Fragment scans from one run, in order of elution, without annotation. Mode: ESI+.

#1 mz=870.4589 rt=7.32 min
pk 83.050 6
pk 89.060 13
pk 95.016 6
pk 103.076 95
pk 111.044 15
pk 133.086 8
pk 147.101 19
pk 155.070 66
pk 156.074 6
pk 173.081 16
pk 217.107 16
pk 268.978 6
pk 283.030 22
pk 285.009 21
pk 297.045 100
pk 298.046 25
pk 299.043 8
pk 433.207 8

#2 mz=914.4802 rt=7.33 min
pk 89.060 8
pk 95.016 4
pk 103.076 96
pk 104.079 4
pk 133.086 5
pk 147.047 6
pk 147.101 21
pk 155.070 5
pk 283.030 20
pk 284.030 6
pk 285.009 20
pk 286.009 5
pk 297.045 100
pk 298.046 26
pk 299.043 6
pk 301.041 8
pk 303.018 5
pk 341.071 7

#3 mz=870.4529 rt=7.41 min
pk 89.060 10
pk 95.016 5
pk 103.076 100
pk 104.079 5
pk 133.086 5
pk 147.047 6
pk 147.101 19
pk 155.070 19
pk 173.081 5
pk 217.107 6
pk 283.030 16
pk 284.030 5
pk 285.009 15
pk 297.045 87
pk 298.046 24
pk 299.042 8
pk 301.040 7
pk 341.072 5

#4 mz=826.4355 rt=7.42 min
pk 89.060 10
pk 95.016 6
pk 103.076 100
pk 104.079 5
pk 133.086 6
pk 147.047 5
pk 147.101 19
pk 155.070 7
pk 268.978 4
pk 283.030 17
pk 285.009 13
pk 285.045 4
pk 297.045 88
pk 298.046 24
pk 299.042 8
pk 301.040 6
pk 303.019 4
pk 341.072 4

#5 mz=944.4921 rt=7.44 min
pk 87.044 3
pk 89.060 11
pk 103.076 39
pk 111.044 4
pk 117.091 3
pk 133.086 7
pk 147.101 12
pk 155.070 19
pk 173.081 4
pk 177.112 2
pk 217.107 4
pk 281.050 6
pk 283.029 4
pk 299.061 100
pk 300.062 27
pk 301.059 8
pk 447.347 2
pk 944.488 4

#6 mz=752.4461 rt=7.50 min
pk 87.044 5
pk 89.060 12
pk 91.058 5
pk 103.076 100
pk 104.079 5
pk 115.075 5
pk 117.091 4
pk 133.086 7
pk 147.047 9
pk 147.101 28
pk 159.101 4
pk 191.073 4
pk 207.086 5
pk 221.084 5
pk 239.094 33
pk 240.095 7
pk 251.112 3
pk 752.445 9

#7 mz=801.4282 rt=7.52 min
pk 87.045 1
pk 91.058 1
pk 95.016 1
pk 103.076 25
pk 104.079 2
pk 133.086 3
pk 147.047 2
pk 147.101 5
pk 149.073 1
pk 155.070 2
pk 173.083 1
pk 177.115 1
pk 219.080 1
pk 281.247 2
pk 344.982 1
pk 359.035 1
pk 447.347 1
pk 801.426 100

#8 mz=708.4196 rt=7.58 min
pk 87.044 3
pk 89.060 10
pk 91.058 4
pk 103.076 100
pk 104.079 5
pk 115.075 4
pk 117.091 3
pk 133.086 6
pk 147.047 10
pk 147.101 28
pk 159.101 4
pk 191.073 4
pk 207.086 5
pk 221.084 5
pk 239.095 29
pk 240.095 6
pk 251.112 5
pk 708.419 10

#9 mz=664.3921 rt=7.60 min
pk 87.044 3
pk 89.060 9
pk 91.058 4
pk 103.076 100
pk 104.079 5
pk 115.075 4
pk 133.086 5
pk 147.047 10
pk 147.101 24
pk 159.101 4
pk 181.071 4
pk 191.073 4
pk 207.086 6
pk 221.084 4
pk 239.094 27
pk 240.095 6
pk 251.112 5
pk 664.393 7

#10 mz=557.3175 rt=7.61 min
pk 87.045 4
pk 89.060 9
pk 91.058 3
pk 95.016 9
pk 103.076 100
pk 104.079 6
pk 115.076 3
pk 117.091 3
pk 133.086 4
pk 147.047 15
pk 147.101 13
pk 165.058 3
pk 167.055 5
pk 169.035 3
pk 181.071 7
pk 191.073 4
pk 207.087 5
pk 447.346 3

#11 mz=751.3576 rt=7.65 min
pk 87.045 4
pk 89.060 16
pk 91.058 4
pk 95.016 3
pk 103.076 69
pk 117.091 3
pk 133.086 10
pk 147.047 4
pk 147.101 18
pk 177.112 3
pk 193.097 3
pk 239.095 18
pk 281.050 6
pk 283.029 5
pk 299.061 100
pk 300.062 26
pk 301.059 8
pk 447.346 3

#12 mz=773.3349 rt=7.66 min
pk 87.045 1
pk 89.060 4
pk 91.058 2
pk 95.017 2
pk 103.076 23
pk 104.080 1
pk 133.086 2
pk 147.049 2
pk 147.101 5
pk 155.070 3
pk 217.108 1
pk 301.059 3
pk 302.059 3
pk 303.063 4
pk 304.057 1
pk 344.984 1
pk 359.030 1
pk 773.341 100

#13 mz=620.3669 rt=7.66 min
pk 89.060 6
pk 91.058 3
pk 103.076 100
pk 104.079 6
pk 115.076 4
pk 133.086 4
pk 147.047 10
pk 147.101 28
pk 159.101 4
pk 181.071 5
pk 191.073 4
pk 207.086 9
pk 221.084 4
pk 239.095 24
pk 240.095 5
pk 251.112 9
pk 263.112 4
pk 620.367 8

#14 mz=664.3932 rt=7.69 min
pk 87.044 3
pk 89.060 8
pk 91.058 4
pk 103.076 100
pk 104.079 5
pk 115.076 4
pk 133.086 4
pk 147.047 11
pk 147.101 25
pk 159.101 4
pk 181.071 4
pk 191.073 5
pk 207.086 6
pk 221.084 4
pk 239.095 29
pk 240.095 6
pk 251.112 6
pk 664.393 9

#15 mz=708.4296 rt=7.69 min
pk 87.044 4
pk 89.060 18
pk 91.058 6
pk 95.016 5
pk 103.076 100
pk 104.079 6
pk 133.086 9
pk 147.047 8
pk 147.101 25
pk 191.073 4
pk 221.083 4
pk 239.095 31
pk 240.095 7
pk 299.061 50
pk 300.062 42
pk 301.059 28
pk 302.060 5
pk 708.423 6

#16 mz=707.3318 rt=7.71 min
pk 87.045 3
pk 89.060 14
pk 91.058 3
pk 95.016 3
pk 103.076 66
pk 104.079 3
pk 133.086 8
pk 147.047 4
pk 147.101 15
pk 221.084 3
pk 239.095 20
pk 240.095 2
pk 281.050 7
pk 283.029 6
pk 299.061 100
pk 300.062 30
pk 301.059 11
pk 447.347 3

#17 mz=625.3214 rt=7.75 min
pk 87.044 1
pk 89.060 4
pk 91.058 3
pk 95.016 2
pk 103.076 21
pk 104.079 1
pk 123.092 1
pk 133.086 2
pk 145.067 1
pk 147.047 3
pk 147.101 5
pk 191.073 1
pk 195.050 1
pk 225.043 1
pk 285.009 2
pk 359.028 2
pk 371.065 1
pk 625.322 100

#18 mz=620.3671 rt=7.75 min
pk 89.060 6
pk 91.058 3
pk 103.076 100
pk 104.079 5
pk 115.076 4
pk 133.086 4
pk 147.047 9
pk 147.101 29
pk 159.102 4
pk 181.071 5
pk 191.073 4
pk 207.087 10
pk 221.084 4
pk 239.095 24
pk 240.095 6
pk 251.113 9
pk 263.112 3
pk 620.367 9

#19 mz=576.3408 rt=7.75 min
pk 89.060 5
pk 91.058 4
pk 103.076 100
pk 104.079 9
pk 115.076 4
pk 133.086 3
pk 147.101 26
pk 148.105 3
pk 159.101 3
pk 181.071 6
pk 207.086 12
pk 208.088 4
pk 239.095 15
pk 240.095 7
pk 241.092 4
pk 251.112 8
pk 252.114 3
pk 576.340 3

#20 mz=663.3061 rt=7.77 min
pk 89.060 11
pk 91.058 4
pk 95.016 3
pk 103.076 62
pk 104.079 2
pk 133.086 8
pk 147.047 5
pk 147.101 16
pk 207.087 2
pk 221.084 3
pk 239.095 23
pk 240.096 2
pk 281.050 6
pk 283.029 6
pk 299.061 100
pk 300.062 29
pk 301.059 10
pk 447.346 2

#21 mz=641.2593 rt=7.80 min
pk 89.060 3
pk 91.058 2
pk 95.017 1
pk 103.076 13
pk 104.079 1
pk 133.088 2
pk 145.068 1
pk 147.047 1
pk 147.101 2
pk 177.112 1
pk 225.044 1
pk 285.008 1
pk 301.060 1
pk 302.059 1
pk 303.062 2
pk 309.279 1
pk 359.027 1
pk 641.262 100

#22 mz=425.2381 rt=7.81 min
pk 103.076 100
pk 104.079 5
pk 147.047 3
pk 147.101 13
pk 163.060 4
pk 167.055 6
pk 169.034 3
pk 181.071 24
pk 182.075 3
pk 193.071 2
pk 207.086 14
pk 208.092 2
pk 251.117 2

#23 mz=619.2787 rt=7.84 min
pk 89.060 12
pk 91.058 6
pk 95.016 3
pk 103.076 56
pk 133.086 7
pk 147.047 5
pk 147.101 14
pk 207.087 3
pk 221.084 3
pk 239.095 23
pk 240.095 2
pk 251.112 2
pk 281.050 6
pk 283.029 6
pk 299.061 100
pk 300.062 29
pk 301.059 11
pk 309.278 3

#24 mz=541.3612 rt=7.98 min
pk 89.060 2
pk 91.058 1
pk 95.016 1
pk 103.076 9
pk 104.080 1
pk 129.054 1
pk 133.087 1
pk 147.049 1
pk 147.101 2
pk 283.262 1
pk 309.284 1
pk 409.324 1
pk 427.292 1
pk 453.308 1
pk 454.320 1
pk 541.360 100

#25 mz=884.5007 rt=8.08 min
pk 87.045 3
pk 89.060 5
pk 91.058 2
pk 95.016 3
pk 103.076 100
pk 104.079 5
pk 133.086 3
pk 147.047 3
pk 147.101 28
pk 181.071 6
pk 207.086 8
pk 225.042 6
pk 251.112 5
pk 307.262 8

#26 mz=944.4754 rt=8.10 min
pk 89.060 9
pk 91.058 12
pk 95.016 5
pk 103.076 100
pk 104.079 5
pk 107.054 9
pk 133.068 5
pk 133.088 6
pk 147.049 4
pk 147.101 22
pk 270.315 13
pk 285.009 6
pk 309.278 5
pk 359.028 9
pk 371.064 44
pk 372.064 17
pk 373.062 5
pk 383.066 4

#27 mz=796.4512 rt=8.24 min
pk 87.044 3
pk 89.060 8
pk 91.058 3
pk 95.016 3
pk 95.086 3
pk 103.076 100
pk 104.079 5
pk 133.086 5
pk 147.047 3
pk 147.101 26
pk 181.071 4
pk 200.237 10
pk 207.087 6
pk 225.042 6
pk 251.113 4
pk 307.263 10
pk 308.265 2
pk 409.318 5

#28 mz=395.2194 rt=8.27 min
pk 103.077 26
pk 116.972 41
pk 116.986 26
pk 145.018 22
pk 158.995 28
pk 173.011 52
pk 174.992 75
pk 177.008 57
pk 187.029 22
pk 189.005 95
pk 191.004 23
pk 191.024 25
pk 203.021 27
pk 331.177 100
pk 333.173 27
pk 349.188 92
pk 351.183 28
pk 367.198 44

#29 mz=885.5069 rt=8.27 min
pk 87.044 2
pk 89.060 7
pk 91.058 3
pk 95.016 4
pk 103.076 50
pk 104.079 3
pk 133.086 4
pk 147.047 3
pk 147.101 12
pk 155.070 2
pk 225.043 3
pk 299.060 2
pk 309.278 2
pk 453.309 2
pk 455.190 2
pk 473.198 7
pk 474.200 2
pk 885.507 100

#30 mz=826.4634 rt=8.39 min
pk 87.045 4
pk 89.060 11
pk 91.058 6
pk 95.016 4
pk 103.076 100
pk 104.079 4
pk 115.075 4
pk 133.086 6
pk 147.047 8
pk 147.101 28
pk 159.101 4
pk 191.073 4
pk 225.042 32
pk 226.043 6
pk 227.022 4
pk 237.079 4
pk 313.113 4
pk 826.463 7

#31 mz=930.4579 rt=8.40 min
pk 87.045 4
pk 89.060 13
pk 91.058 51
pk 103.076 74
pk 104.079 3
pk 117.091 4
pk 133.086 9
pk 147.101 21
pk 268.978 7
pk 285.009 46
pk 286.009 12
pk 303.020 11
pk 355.069 100
pk 356.070 34
pk 357.068 11
pk 373.080 20
pk 374.080 7
pk 930.454 6

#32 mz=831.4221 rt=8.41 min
pk 87.045 2
pk 89.060 5
pk 91.058 2
pk 95.016 3
pk 103.076 43
pk 104.079 3
pk 117.091 1
pk 133.086 3
pk 147.047 3
pk 147.101 10
pk 167.055 1
pk 189.094 1
pk 191.073 1
pk 225.042 2
pk 285.010 1
pk 299.062 1
pk 447.346 1
pk 831.419 100

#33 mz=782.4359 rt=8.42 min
pk 87.045 4
pk 89.060 10
pk 91.058 7
pk 95.016 4
pk 103.076 100
pk 104.079 5
pk 115.076 4
pk 117.091 3
pk 133.086 6
pk 147.047 8
pk 147.101 25
pk 191.073 4
pk 195.050 3
pk 225.043 26
pk 226.043 5
pk 227.025 3
pk 237.079 5
pk 782.438 7

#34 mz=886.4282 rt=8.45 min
pk 89.060 14
pk 91.058 50
pk 103.076 79
pk 104.079 5
pk 117.091 4
pk 133.086 10
pk 147.101 23
pk 268.977 8
pk 285.009 45
pk 286.009 11
pk 303.020 10
pk 309.278 5
pk 355.069 100
pk 356.070 36
pk 357.068 12
pk 373.080 19
pk 374.080 7
pk 886.428 7

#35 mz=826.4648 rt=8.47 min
pk 87.045 5
pk 89.060 12
pk 91.058 9
pk 95.016 4
pk 103.076 100
pk 104.079 5
pk 115.075 4
pk 117.091 4
pk 133.086 7
pk 147.047 8
pk 147.101 29
pk 159.101 4
pk 191.073 4
pk 225.043 28
pk 226.043 5
pk 237.079 4
pk 309.278 6
pk 826.463 8

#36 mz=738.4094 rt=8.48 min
pk 87.044 4
pk 89.060 9
pk 91.058 7
pk 95.016 4
pk 103.076 100
pk 104.079 5
pk 115.075 3
pk 117.091 3
pk 133.086 5
pk 147.047 9
pk 147.101 24
pk 159.101 3
pk 191.073 4
pk 225.043 25
pk 226.043 5
pk 227.022 3
pk 237.079 6
pk 738.410 6

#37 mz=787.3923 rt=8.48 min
pk 87.045 1
pk 89.060 3
pk 91.058 1
pk 95.016 1
pk 103.076 22
pk 104.079 2
pk 117.091 1
pk 133.086 2
pk 145.068 1
pk 147.047 1
pk 147.101 5
pk 155.070 1
pk 191.074 1
pk 225.042 1
pk 299.062 1
pk 418.997 1
pk 447.348 1
pk 787.393 100

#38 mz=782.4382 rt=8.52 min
pk 87.045 4
pk 89.060 9
pk 91.058 7
pk 103.076 100
pk 104.079 5
pk 115.075 4
pk 117.091 3
pk 133.086 5
pk 147.047 10
pk 147.101 24
pk 159.101 3
pk 191.073 5
pk 225.042 30
pk 226.043 5
pk 227.022 4
pk 237.079 6
pk 249.079 3
pk 782.436 7

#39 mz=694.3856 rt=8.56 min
pk 89.060 5
pk 91.058 5
pk 103.076 100
pk 104.079 5
pk 147.047 9
pk 147.101 25
pk 159.102 3
pk 191.073 3
pk 207.087 4
pk 225.043 26
pk 226.043 6
pk 227.022 3
pk 237.079 10
pk 249.079 3
pk 251.112 3
pk 255.089 4
pk 281.105 3
pk 694.385 7

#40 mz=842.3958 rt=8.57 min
pk 87.045 4
pk 89.060 16
pk 91.058 31
pk 103.076 100
pk 104.079 6
pk 117.091 4
pk 133.086 10
pk 147.101 26
pk 268.978 4
pk 285.009 27
pk 286.010 7
pk 303.020 6
pk 309.278 90
pk 310.282 19
pk 355.069 56
pk 356.070 20
pk 357.068 7
pk 373.080 11

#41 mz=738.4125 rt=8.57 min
pk 87.044 4
pk 89.060 6
pk 91.058 6
pk 103.076 100
pk 104.079 5
pk 115.076 4
pk 133.086 3
pk 147.047 11
pk 147.101 25
pk 159.101 4
pk 191.073 4
pk 207.087 3
pk 225.043 26
pk 226.043 5
pk 227.022 4
pk 237.079 7
pk 255.089 4
pk 738.411 8

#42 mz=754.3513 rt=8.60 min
pk 89.060 10
pk 91.058 53
pk 103.076 48
pk 133.086 6
pk 147.101 14
pk 268.978 8
pk 285.009 47
pk 286.010 12
pk 287.008 4
pk 303.020 10
pk 309.278 20
pk 310.281 4
pk 355.069 100
pk 356.070 37
pk 357.067 11
pk 373.080 18
pk 374.080 7
pk 754.352 4

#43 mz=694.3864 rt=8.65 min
pk 89.060 6
pk 91.058 8
pk 95.016 3
pk 103.076 100
pk 104.079 4
pk 133.086 3
pk 147.047 9
pk 147.101 27
pk 159.102 3
pk 191.073 3
pk 207.087 4
pk 225.043 24
pk 226.043 5
pk 237.079 9
pk 251.113 4
pk 255.089 4
pk 356.070 4
pk 694.386 6

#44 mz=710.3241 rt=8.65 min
pk 89.060 10
pk 91.058 55
pk 103.076 58
pk 133.086 7
pk 147.101 17
pk 268.978 7
pk 285.009 45
pk 286.009 11
pk 287.008 4
pk 303.020 9
pk 309.278 58
pk 310.281 12
pk 355.069 100
pk 356.070 40
pk 357.067 14
pk 373.080 19
pk 374.080 7
pk 710.328 3

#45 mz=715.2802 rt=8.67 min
pk 87.045 1
pk 89.060 3
pk 91.058 3
pk 95.016 2
pk 103.076 20
pk 104.080 1
pk 133.086 2
pk 145.069 1
pk 147.047 3
pk 147.101 4
pk 195.053 1
pk 225.043 1
pk 299.062 1
pk 358.075 1
pk 359.071 1
pk 419.003 1
pk 433.243 1
pk 715.282 100

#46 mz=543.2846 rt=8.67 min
pk 89.060 7
pk 91.058 8
pk 95.016 5
pk 103.076 100
pk 104.079 5
pk 133.086 4
pk 147.047 4
pk 147.101 12
pk 223.063 5
pk 225.042 8
pk 237.079 28
pk 238.079 7
pk 249.079 6
pk 255.090 4
pk 281.110 3
pk 309.277 7
pk 359.027 4
pk 447.345 4

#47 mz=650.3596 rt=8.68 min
pk 89.060 4
pk 91.058 5
pk 103.076 100
pk 104.079 5
pk 115.075 3
pk 147.047 3
pk 147.101 25
pk 181.071 4
pk 207.086 6
pk 225.043 20
pk 226.043 4
pk 227.021 3
pk 237.079 12
pk 249.079 3
pk 251.113 5
pk 255.089 5
pk 281.105 4
pk 650.359 4

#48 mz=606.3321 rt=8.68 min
pk 89.060 3
pk 91.058 5
pk 103.076 100
pk 104.079 5
pk 147.047 3
pk 147.101 31
pk 159.101 3
pk 181.071 5
pk 207.086 9
pk 225.042 16
pk 226.043 3
pk 237.079 14
pk 238.080 3
pk 249.079 2
pk 251.112 3
pk 255.089 6
pk 281.105 6
pk 359.028 3

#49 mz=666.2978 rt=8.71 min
pk 83.086 2
pk 89.060 5
pk 91.058 29
pk 95.086 2
pk 103.076 34
pk 133.086 3
pk 147.101 10
pk 268.978 4
pk 285.009 23
pk 286.009 6
pk 303.020 5
pk 309.278 100
pk 310.282 22
pk 355.069 49
pk 356.070 19
pk 357.068 7
pk 373.080 9
pk 374.080 3

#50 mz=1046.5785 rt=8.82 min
pk 87.045 3
pk 89.060 5
pk 91.058 3
pk 95.016 4
pk 103.076 100
pk 104.079 5
pk 133.086 3
pk 147.047 6
pk 147.101 23
pk 167.055 4
pk 181.071 3
pk 207.086 3
pk 225.043 4
pk 237.078 3
pk 299.061 13
pk 300.061 3
pk 385.116 3
pk 447.346 3

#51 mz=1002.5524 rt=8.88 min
pk 87.045 3
pk 89.060 6
pk 91.058 3
pk 95.016 4
pk 103.076 100
pk 104.079 5
pk 133.086 3
pk 147.047 4
pk 147.101 23
pk 167.056 4
pk 181.071 3
pk 207.090 2
pk 225.043 4
pk 237.079 3
pk 299.061 11
pk 300.067 3
pk 385.116 3

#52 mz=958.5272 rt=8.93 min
pk 87.045 3
pk 89.060 7
pk 91.058 4
pk 95.016 4
pk 103.076 100
pk 104.079 5
pk 117.092 2
pk 133.088 3
pk 147.047 5
pk 147.101 22
pk 167.056 3
pk 181.071 4
pk 207.087 3
pk 225.043 5
pk 237.079 4
pk 270.315 3
pk 299.061 11
pk 300.067 4

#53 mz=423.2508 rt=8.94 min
pk 103.077 27
pk 116.972 35
pk 116.985 21
pk 131.002 20
pk 158.995 26
pk 173.011 47
pk 174.990 84
pk 177.008 55
pk 187.026 24
pk 189.006 100
pk 191.004 24
pk 191.024 26
pk 203.021 39
pk 341.198 22
pk 359.209 73
pk 361.204 28
pk 377.219 57
pk 395.229 23

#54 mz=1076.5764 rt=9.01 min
pk 87.045 5
pk 89.060 12
pk 91.058 4
pk 95.016 5
pk 103.076 100
pk 104.079 6
pk 117.091 5
pk 133.086 7
pk 147.047 6
pk 147.101 26
pk 159.104 3
pk 167.058 10
pk 199.169 3
pk 225.046 5
pk 255.231 3
pk 299.061 11
pk 300.061 3
pk 447.345 3

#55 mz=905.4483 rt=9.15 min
pk 87.044 2
pk 89.060 5
pk 91.058 2
pk 95.016 3
pk 103.076 38
pk 104.079 3
pk 117.091 1
pk 133.086 2
pk 147.047 2
pk 147.101 7
pk 167.055 1
pk 191.073 1
pk 195.051 1
pk 225.042 2
pk 270.317 1
pk 299.062 1
pk 447.346 1
pk 905.439 100

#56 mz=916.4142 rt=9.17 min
pk 89.060 14
pk 91.058 47
pk 103.076 93
pk 104.079 5
pk 133.086 9
pk 147.101 23
pk 167.055 25
pk 225.043 7
pk 341.016 6
pk 342.996 9
pk 359.028 100
pk 360.028 32
pk 361.026 9
pk 429.088 52
pk 430.089 24
pk 431.086 7
pk 447.099 5
pk 916.423 5

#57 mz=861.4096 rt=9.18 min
pk 87.045 1
pk 89.060 4
pk 91.058 2
pk 95.016 2
pk 103.076 33
pk 104.079 2
pk 115.076 1
pk 117.091 1
pk 133.086 2
pk 147.047 2
pk 147.101 8
pk 148.105 1
pk 167.055 1
pk 225.043 1
pk 359.030 1
pk 447.346 1
pk 579.333 1
pk 861.413 100

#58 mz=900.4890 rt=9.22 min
pk 87.045 4
pk 89.060 11
pk 91.058 5
pk 95.016 5
pk 103.076 100
pk 104.079 5
pk 115.076 3
pk 133.086 6
pk 147.049 7
pk 147.101 23
pk 149.047 5
pk 167.055 17
pk 171.138 4
pk 225.043 6
pk 255.231 4
pk 299.061 18
pk 300.062 5
pk 900.481 3

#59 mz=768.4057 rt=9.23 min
pk 89.060 5
pk 103.076 100
pk 104.079 5
pk 115.075 3
pk 133.086 3
pk 147.047 7
pk 147.101 28
pk 149.045 3
pk 159.101 3
pk 167.055 14
pk 191.073 4
pk 207.086 3
pk 225.043 5
pk 237.079 6
pk 299.061 14
pk 300.062 4
pk 311.097 4
pk 768.403 5

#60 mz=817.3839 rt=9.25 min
pk 87.044 2
pk 89.060 4
pk 95.016 3
pk 103.076 39
pk 104.079 3
pk 117.091 2
pk 133.086 3
pk 147.047 3
pk 147.101 8
pk 167.055 2
pk 191.073 1
pk 195.050 1
pk 225.042 2
pk 299.062 1
pk 359.029 1
pk 418.995 1
pk 447.343 1
pk 817.386 100

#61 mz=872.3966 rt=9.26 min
pk 89.060 14
pk 91.058 41
pk 95.016 6
pk 103.076 100
pk 104.079 5
pk 133.086 9
pk 147.047 6
pk 147.101 24
pk 167.055 19
pk 225.043 8
pk 341.016 5
pk 342.996 8
pk 359.028 89
pk 360.028 29
pk 361.025 9
pk 429.088 51
pk 430.089 21
pk 431.086 7

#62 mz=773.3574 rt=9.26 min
pk 87.044 1
pk 89.060 3
pk 91.058 2
pk 95.016 2
pk 103.076 26
pk 104.079 2
pk 117.091 1
pk 133.086 2
pk 145.068 1
pk 147.047 2
pk 147.101 6
pk 167.055 1
pk 191.074 1
pk 195.051 1
pk 225.042 1
pk 447.346 1
pk 491.282 2
pk 773.359 100

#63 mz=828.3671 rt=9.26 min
pk 89.060 10
pk 91.058 48
pk 103.076 76
pk 133.086 6
pk 147.047 4
pk 147.101 18
pk 149.045 5
pk 167.055 23
pk 225.042 6
pk 341.016 5
pk 342.996 9
pk 359.028 100
pk 360.028 33
pk 361.026 11
pk 429.088 50
pk 430.089 24
pk 431.085 8
pk 447.099 5

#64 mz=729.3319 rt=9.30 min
pk 87.045 1
pk 89.060 2
pk 91.058 1
pk 95.016 2
pk 103.076 17
pk 104.079 1
pk 117.091 1
pk 133.086 1
pk 145.068 1
pk 147.047 1
pk 147.101 4
pk 167.055 1
pk 191.073 1
pk 195.050 1
pk 225.042 1
pk 299.060 1
pk 447.257 1
pk 729.333 100

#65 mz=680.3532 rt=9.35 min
pk 89.060 3
pk 91.058 3
pk 103.076 100
pk 104.079 5
pk 147.101 31
pk 149.045 3
pk 159.101 3
pk 167.055 11
pk 181.071 5
pk 207.087 7
pk 225.043 5
pk 237.079 9
pk 251.113 2
pk 255.090 4
pk 281.105 3
pk 299.061 10
pk 300.062 2
pk 311.097 7

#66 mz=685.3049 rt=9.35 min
pk 87.045 1
pk 89.060 3
pk 91.058 1
pk 95.016 2
pk 103.076 18
pk 104.079 1
pk 133.086 2
pk 145.070 1
pk 147.047 2
pk 147.102 4
pk 167.058 1
pk 225.042 1
pk 270.315 1
pk 299.062 1
pk 309.279 1
pk 359.035 1
pk 403.230 2
pk 685.307 100

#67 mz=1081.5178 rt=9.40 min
pk 87.045 2
pk 89.061 5
pk 91.059 2
pk 95.017 3
pk 103.076 45
pk 104.079 4
pk 117.093 2
pk 133.087 3
pk 147.049 3
pk 147.101 11
pk 225.046 2
pk 255.231 4
pk 299.067 2
pk 309.278 3
pk 447.355 1
pk 1081.524 100

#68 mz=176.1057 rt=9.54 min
pk 82.053 36
pk 93.045 11
pk 94.053 13
pk 95.061 31
pk 109.076 8
pk 110.071 10
pk 120.056 9
pk 122.071 12
pk 134.071 56
pk 135.067 24
pk 135.079 100
pk 136.074 15
pk 136.086 23
pk 137.082 12
pk 149.082 10
pk 153.090 10
pk 161.082 11
pk 176.106 73

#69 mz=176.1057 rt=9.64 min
pk 82.053 37
pk 93.045 10
pk 94.053 15
pk 95.061 27
pk 108.068 10
pk 110.071 7
pk 120.056 8
pk 122.071 8
pk 134.071 56
pk 135.067 16
pk 135.079 100
pk 136.074 10
pk 136.086 17
pk 137.082 7
pk 149.082 7
pk 153.089 8
pk 161.082 11
pk 176.106 70

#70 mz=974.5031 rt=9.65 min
pk 87.044 4
pk 89.060 10
pk 91.058 6
pk 95.016 5
pk 103.076 100
pk 104.079 4
pk 115.077 4
pk 117.091 4
pk 133.086 6
pk 147.047 9
pk 147.101 26
pk 167.055 9
pk 191.073 4
pk 225.042 4
pk 239.095 18
pk 285.009 3
pk 299.061 11
pk 974.500 4

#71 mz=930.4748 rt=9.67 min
pk 87.044 3
pk 89.060 8
pk 91.058 6
pk 95.016 4
pk 103.076 100
pk 104.080 5
pk 115.076 4
pk 117.091 3
pk 133.086 5
pk 147.047 8
pk 147.101 24
pk 159.101 3
pk 167.055 8
pk 191.073 4
pk 225.043 4
pk 239.095 15
pk 299.061 10
pk 930.476 5

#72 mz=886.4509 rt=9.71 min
pk 87.044 3
pk 89.060 6
pk 91.058 7
pk 95.016 4
pk 103.076 100
pk 104.079 5
pk 115.075 3
pk 133.086 4
pk 147.047 10
pk 147.101 25
pk 159.101 3
pk 167.055 7
pk 191.073 4
pk 225.043 4
pk 237.079 4
pk 239.095 15
pk 299.061 10
pk 886.447 4

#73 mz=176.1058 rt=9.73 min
pk 82.053 35
pk 83.061 4
pk 93.045 9
pk 94.053 14
pk 95.061 24
pk 108.068 9
pk 110.071 5
pk 120.056 7
pk 122.071 7
pk 134.071 52
pk 135.079 100
pk 136.074 7
pk 136.086 12
pk 137.082 5
pk 149.082 5
pk 153.089 9
pk 161.082 9
pk 176.106 70

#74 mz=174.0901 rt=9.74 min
pk 82.053 30
pk 83.061 10
pk 92.037 25
pk 93.045 17
pk 94.053 13
pk 95.061 16
pk 107.061 9
pk 108.068 7
pk 111.056 10
pk 120.056 7
pk 128.143 16
pk 132.056 9
pk 133.063 28
pk 134.071 64
pk 135.079 100
pk 136.074 8
pk 148.087 13
pk 174.090 83

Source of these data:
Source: Homo sapiens
Mass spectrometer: Q Exactive
Study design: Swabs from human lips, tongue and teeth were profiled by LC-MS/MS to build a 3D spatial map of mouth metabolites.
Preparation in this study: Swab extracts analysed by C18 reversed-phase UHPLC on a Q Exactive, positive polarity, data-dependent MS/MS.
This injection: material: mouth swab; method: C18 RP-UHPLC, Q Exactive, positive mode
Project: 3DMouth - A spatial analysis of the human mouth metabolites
